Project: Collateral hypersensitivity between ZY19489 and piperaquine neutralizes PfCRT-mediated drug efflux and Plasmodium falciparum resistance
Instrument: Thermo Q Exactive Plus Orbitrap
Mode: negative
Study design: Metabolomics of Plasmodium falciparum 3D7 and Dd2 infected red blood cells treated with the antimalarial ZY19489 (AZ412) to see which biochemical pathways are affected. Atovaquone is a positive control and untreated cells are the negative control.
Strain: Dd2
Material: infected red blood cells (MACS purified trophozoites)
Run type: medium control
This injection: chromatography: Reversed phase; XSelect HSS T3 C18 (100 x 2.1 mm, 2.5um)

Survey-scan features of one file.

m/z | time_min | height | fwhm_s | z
143.991 | 9.29 | 3.1e5 | 18 | -
159.965 | 9.37 | 3.8e5 | 15 | -
254.136 | 9.37 | 2.2e5 | 11 | 1
161.913 | 9.39 | 3.5e5 | 12 | -
243.899 | 9.39 | 1.4e5 | 10 | -
225.927 | 9.40 | 2.2e5 | 14 | -
114.056 | 9.43 | 5.0e5 | 17 | -
231.943 | 9.49 | 1.2e5 | 16 | -
280.177 | 9.51 | 1.0e5 | 171 | -
263.049 | 9.51 | 6.5e4 | 7 | 1
146.966 | 9.54 | 6.0e5 | 5 | -
156.103 | 9.71 | 4.0e5 | 4 | -
156.103 | 9.92 | 4.3e5 | 12 | -
159.103 | 9.92 | 4.0e5 | 12 | -
308.208 | 9.96 | 1.1e5 | 138 | -
136.040 | 10.16 | 1.9e5 | 11 | 1
159.103 | 10.22 | 4.7e5 | 31 | -
160.936 | 10.22 | 1.8e5 | 264 | -
130.087 | 10.23 | 5.2e5 | 224 | -
214.181 | 10.37 | 6.1e5 | 36 | -
144.045 | 10.37 | 5.3e5 | 4 | 1
217.003 | 10.38 | 4.0e5 | 40 | -
156.103 | 10.44 | 4.5e5 | 4 | -
156.103 | 10.48 | 4.2e5 | 4 | -
217.003 | 10.54 | 4.2e5 | 5 | -
177.021 | 10.61 | 6.7e4 | 157 | -
176.037 | 10.62 | 2.0e5 | 148 | -
159.011 | 10.65 | 6.7e4 | 131 | -
156.103 | 10.73 | 4.4e5 | 13 | -
217.003 | 10.77 | 4.8e5 | 4 | -
156.103 | 10.77 | 4.4e5 | 63 | -
159.103 | 10.78 | 5.4e5 | 28 | -
326.234 | 10.78 | 1.1e5 | 373 | -
175.042 | 10.92 | 2.5e5 | 120 | -
245.114 | 10.92 | 8.5e4 | 7 | -
173.026 | 10.92 | 8.1e4 | 132 | -
159.103 | 11.02 | 5.6e5 | 13 | -
274.203 | 11.03 | 1.7e5 | 448 | -
260.024 | 11.05 | 1.0e5 | 7 | -
217.003 | 11.07 | 4.8e5 | 22 | -
202.988 | 11.07 | 1.0e5 | 154 | -
416.022 | 11.07 | 8.7e4 | 372 | -
153.031 | 11.14 | 1.7e5 | 7 | -
110.958 | 11.17 | 4.0e5 | 7 | -
145.992 | 11.20 | 9.4e4 | 6 | -
217.003 | 11.22 | 4.5e5 | 65 | -
218.103 | 11.47 | 9.1e4 | 49 | -
159.103 | 11.48 | 5.6e5 | 18 | -
126.905 | 11.52 | 1.3e5 | 6 | -
196.843 | 11.52 | 1.1e5 | 6 | -
218.103 | 11.52 | 1.0e5 | 4 | -
198.840 | 11.52 | 7.6e4 | 6 | -
206.032 | 11.55 | 1.3e5 | 6 | -
218.103 | 11.58 | 1.0e5 | 3 | -
155.072 | 11.59 | 5.1e5 | 103 | -
172.098 | 11.59 | 4.6e5 | 30 | -
205.072 | 11.59 | 8.1e4 | 39 | -
153.031 | 11.63 | 1.3e5 | 6 | -
116.035 | 11.68 | 2.7e5 | 35 | -
159.103 | 11.77 | 5.9e5 | 16 | -
155.072 | 11.77 | 5.1e5 | 8 | -
223.020 | 11.79 | 1.2e5 | 215 | -
208.075 | 11.79 | 1.2e5 | 97 | -
159.103 | 11.80 | 5.5e5 | 4 | -
218.104 | 11.81 | 1.3e5 | 31 | 1
209.059 | 11.87 | 3.7e5 | 57 | 1
159.103 | 11.88 | 5.8e5 | 12 | -
127.001 | 11.88 | 1.8e5 | 259 | -
155.011 | 11.88 | 1.2e5 | 117 | -
205.072 | 11.88 | 9.2e4 | 15 | -
153.016 | 11.89 | 3.7e5 | 170 | -
152.019 | 11.89 | 2.8e5 | 170 | -
171.067 | 11.97 | 3.5e5 | 9 | 1
205.072 | 12.00 | 8.2e4 | 5 | -
177.077 | 12.01 | 3.3e5 | 98 | 1
159.103 | 12.09 | 5.5e5 | 3 | -
174.899 | 12.14 | 1.5e5 | 5 | -
172.901 | 12.14 | 1.4e5 | 6 | -
172.991 | 12.14 | 1.0e5 | 5 | -
151.023 | 12.14 | 9.5e4 | 176 | -
133.009 | 12.14 | 6.9e4 | 169 | -
159.103 | 12.15 | 5.7e5 | 5 | -
116.035 | 12.15 | 3.8e5 | 27 | -
219.087 | 12.23 | 5.0e5 | 60 | 1
254.080 | 12.25 | 3.7e5 | 6 | 1
281.099 | 12.25 | 9.6e4 | 6 | -
246.096 | 12.25 | 8.0e4 | 5 | -
300.107 | 12.25 | 7.7e4 | 6 | -
224.057 | 12.37 | 8.3e4 | 6 | -
277.077 | 12.42 | 9.6e4 | 6 | 1
205.072 | 12.44 | 1.1e5 | 99 | -
232.119 | 12.45 | 5.5e5 | 163 | -
156.103 | 12.50 | 4.5e5 | 62 | -
159.103 | 12.51 | 6.0e5 | 21 | -
155.072 | 12.51 | 5.6e5 | 17 | -
159.103 | 12.58 | 6.1e5 | 6 | -
172.041 | 12.62 | 3.8e5 | 6 | 1
117.019 | 12.70 | 4.9e5 | 11 | 1
159.103 | 12.71 | 6.4e5 | 8 | -
110.025 | 12.71 | 1.3e5 | 6 | -
